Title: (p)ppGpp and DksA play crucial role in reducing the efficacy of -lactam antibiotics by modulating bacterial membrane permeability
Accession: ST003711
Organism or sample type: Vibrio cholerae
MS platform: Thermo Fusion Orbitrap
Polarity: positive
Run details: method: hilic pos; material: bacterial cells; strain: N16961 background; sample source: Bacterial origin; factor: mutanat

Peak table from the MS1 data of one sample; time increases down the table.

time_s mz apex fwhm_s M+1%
219 892.410 4.8e3 41 -
219 511.194 4.7e3 25 -
221 259.165 6.0e4 9 17
221 353.222 2.6e4 161 -
221 281.147 1.6e4 9 -
221 242.139 1.3e4 28 -
221 664.457 9.3e3 147 -
221 99.081 7.3e3 113 -
221 298.115 6.8e3 14 -
221 445.951 5.3e3 16 -
222 297.121 5.0e4 11 -
222 458.093 2.5e4 9 -
222 317.218 2.3e4 11 -
222 420.138 1.5e4 11 -
222 291.084 8.2e3 7 -
222 413.217 7.5e3 156 -
222 164.092 7.4e3 18 -
222 146.081 6.8e3 23 -
222 304.187 5.7e3 14 -
222 163.123 5.6e3 11 -
222 491.268 5.1e3 28 -
222 409.272 4.8e3 14 -
222 329.172 4.7e3 27 -
224 485.258 1.6e4 152 -
224 561.673 1.1e4 19 -
224 365.707 7.0e3 60 -
224 306.264 4.8e3 18 -
224 559.676 4.4e3 14 -
226 258.170 6.2e4 14 11
226 563.670 1.0e4 19 -
226 197.115 7.9e3 18 -
226 471.766 6.3e3 18 -
226 578.317 5.3e3 16 -
226 447.242 5.1e3 12 -
226 107.070 5.0e3 48 -
226 205.086 4.8e3 23 -
228 395.837 1.8e4 19 -
228 488.927 1.2e4 16 -
228 219.003 1.1e4 19 -
228 547.696 9.5e3 19 -
